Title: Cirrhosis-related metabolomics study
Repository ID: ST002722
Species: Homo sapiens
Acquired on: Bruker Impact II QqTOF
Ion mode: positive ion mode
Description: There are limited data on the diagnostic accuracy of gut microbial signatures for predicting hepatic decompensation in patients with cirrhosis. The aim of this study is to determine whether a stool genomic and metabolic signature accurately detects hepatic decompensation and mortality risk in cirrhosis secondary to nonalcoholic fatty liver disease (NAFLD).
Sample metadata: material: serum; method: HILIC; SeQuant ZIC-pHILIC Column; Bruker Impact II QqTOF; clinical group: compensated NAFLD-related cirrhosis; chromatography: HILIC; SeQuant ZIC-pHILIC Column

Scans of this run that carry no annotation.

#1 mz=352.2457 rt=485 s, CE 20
(118.0872 100)
(119.0901 7)
(235.1653 39)

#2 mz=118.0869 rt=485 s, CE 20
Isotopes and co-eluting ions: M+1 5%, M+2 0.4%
(118.0872 100)

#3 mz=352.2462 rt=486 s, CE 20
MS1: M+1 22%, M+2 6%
(118.0871 100)
(119.0907 6)
(235.1660 38)
(236.1683 5)

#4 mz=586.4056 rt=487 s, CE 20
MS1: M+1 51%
(235.1660 100)
(352.2457 47)
(469.3252 31)

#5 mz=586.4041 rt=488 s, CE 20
(235.1666 100)
(352.2444 74)
(469.3244 37)

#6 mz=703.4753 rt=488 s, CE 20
(184.0744 100)
(185.0777 5)
(235.1656 7)
(352.2426 9)
(469.3201 5)
(701.5660 12)

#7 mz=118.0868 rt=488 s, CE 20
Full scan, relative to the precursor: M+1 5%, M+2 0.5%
(118.0873 100)

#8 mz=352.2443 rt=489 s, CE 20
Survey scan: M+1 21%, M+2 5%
(118.0872 100)
(119.0909 6)
(235.1654 34)

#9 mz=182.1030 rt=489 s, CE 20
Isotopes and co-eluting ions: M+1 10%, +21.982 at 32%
(69.0341 100)

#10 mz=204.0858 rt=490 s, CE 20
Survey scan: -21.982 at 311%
(138.0555 100)

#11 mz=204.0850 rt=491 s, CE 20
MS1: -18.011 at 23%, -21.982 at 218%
(138.0562 100)

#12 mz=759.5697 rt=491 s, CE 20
(184.0741 100)
(759.5761 48)

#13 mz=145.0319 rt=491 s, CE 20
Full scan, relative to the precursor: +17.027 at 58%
(70.0653 34)
(98.0972 100)

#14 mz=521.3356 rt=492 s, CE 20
(104.1072 94)
(105.1096 6)
(184.0743 100)

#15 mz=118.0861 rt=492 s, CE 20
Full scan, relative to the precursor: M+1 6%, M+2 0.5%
(118.0871 100)

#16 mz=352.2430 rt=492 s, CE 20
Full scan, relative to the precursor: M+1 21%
(118.0872 100)
(119.0905 6)
(235.1653 32)

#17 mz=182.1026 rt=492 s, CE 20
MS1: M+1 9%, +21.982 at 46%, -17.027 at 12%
(69.0340 100)

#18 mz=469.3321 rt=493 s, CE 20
(118.0870 48)
(235.1653 100)
(236.1689 12)
(352.2443 16)

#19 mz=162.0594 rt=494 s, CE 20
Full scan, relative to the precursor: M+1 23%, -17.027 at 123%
(73.0107 100)
(116.0529 23)
(145.0339 38)

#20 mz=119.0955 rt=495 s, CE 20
(118.0871 100)
(119.0905 5)

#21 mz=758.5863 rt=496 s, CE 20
(184.0741 100)
(185.0772 9)

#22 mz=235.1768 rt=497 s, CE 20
(118.0871 100)
(119.0905 5)

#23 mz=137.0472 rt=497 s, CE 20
(137.0466 100)

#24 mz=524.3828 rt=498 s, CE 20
(104.1075 93)
(184.0741 92)
(522.3575 100)

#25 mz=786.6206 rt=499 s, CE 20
(184.0740 100)
(783.5823 14)
(784.5885 50)

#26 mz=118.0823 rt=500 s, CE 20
(72.0808 100)

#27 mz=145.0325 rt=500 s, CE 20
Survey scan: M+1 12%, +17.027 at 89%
(73.0110 100)

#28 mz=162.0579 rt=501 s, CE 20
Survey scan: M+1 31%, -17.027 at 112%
(73.0110 100)
(99.0266 16)
(145.0329 47)

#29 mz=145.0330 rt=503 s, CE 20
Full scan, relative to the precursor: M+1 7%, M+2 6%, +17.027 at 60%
(73.0105 100)

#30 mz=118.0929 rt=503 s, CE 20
(72.0811 100)

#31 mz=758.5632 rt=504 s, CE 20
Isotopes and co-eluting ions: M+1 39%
(184.0740 100)
(758.5727 93)

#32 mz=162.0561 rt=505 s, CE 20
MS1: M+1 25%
(73.0108 100)
(74.0052 12)
(99.0264 15)
(114.1278 12)
(145.0322 36)

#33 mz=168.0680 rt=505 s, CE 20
(168.0702 100)

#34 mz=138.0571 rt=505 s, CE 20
(93.0580 59)
(138.0561 100)

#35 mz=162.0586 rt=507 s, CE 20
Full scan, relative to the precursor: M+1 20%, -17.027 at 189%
(73.0107 100)
(145.0330 27)

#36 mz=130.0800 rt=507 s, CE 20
(84.0811 100)
(85.0848 6)

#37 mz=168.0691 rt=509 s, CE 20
(168.0708 100)

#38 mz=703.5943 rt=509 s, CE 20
(184.0742 100)
(185.0780 8)
(701.5568 8)

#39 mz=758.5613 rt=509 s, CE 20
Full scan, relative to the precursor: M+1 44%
(184.0740 97)
(185.0764 6)
(758.5712 100)

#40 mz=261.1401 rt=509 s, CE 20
(84.0447 100)
(86.0969 90)
(130.0518 27)
(132.1031 83)
(244.1183 27)

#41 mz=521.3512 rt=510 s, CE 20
(104.1075 80)
(184.0743 100)
(346.1211 9)
(521.3451 27)

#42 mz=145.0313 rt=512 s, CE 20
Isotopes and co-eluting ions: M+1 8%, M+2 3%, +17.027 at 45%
(73.0115 100)

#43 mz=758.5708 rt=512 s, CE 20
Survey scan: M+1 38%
(184.0743 97)
(758.5708 100)

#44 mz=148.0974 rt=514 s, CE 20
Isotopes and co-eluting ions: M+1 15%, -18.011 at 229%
(148.0980 100)

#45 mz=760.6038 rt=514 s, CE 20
(184.0740 100)
(758.5707 98)

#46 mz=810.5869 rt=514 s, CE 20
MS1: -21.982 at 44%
(184.0742 100)
(808.5792 37)

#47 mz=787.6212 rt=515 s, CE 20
(184.0742 100)
(784.5780 29)
(785.5887 44)

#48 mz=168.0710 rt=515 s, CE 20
(168.0695 100)

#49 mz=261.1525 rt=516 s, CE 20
(84.0446 75)
(86.0970 100)
(130.0506 27)
(132.1025 78)

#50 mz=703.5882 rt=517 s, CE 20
(184.0739 100)
(185.0768 6)
(701.5637 11)

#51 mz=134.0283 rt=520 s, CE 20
(88.0219 100)

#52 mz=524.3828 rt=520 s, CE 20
(104.1074 80)
(184.0742 100)
(346.1231 11)
(522.1546 25)
(522.3557 88)

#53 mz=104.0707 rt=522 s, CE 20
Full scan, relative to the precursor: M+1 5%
(104.0708 100)

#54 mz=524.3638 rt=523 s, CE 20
(104.1074 61)
(184.0743 100)
(346.1212 14)
(522.1559 26)
(522.3561 75)

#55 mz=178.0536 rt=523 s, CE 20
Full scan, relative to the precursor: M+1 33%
(74.0241 48)
(88.0392 100)
(137.0153 44)

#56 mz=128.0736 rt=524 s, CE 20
(82.0659 87)
(84.0804 100)

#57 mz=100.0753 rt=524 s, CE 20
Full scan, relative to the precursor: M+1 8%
(82.0654 100)
(100.0759 56)

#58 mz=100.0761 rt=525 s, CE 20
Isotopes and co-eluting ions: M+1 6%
(82.0650 100)

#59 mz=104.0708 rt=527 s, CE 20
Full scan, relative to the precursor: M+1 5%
(104.0710 100)

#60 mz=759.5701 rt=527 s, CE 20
(184.0741 100)
(759.5728 51)
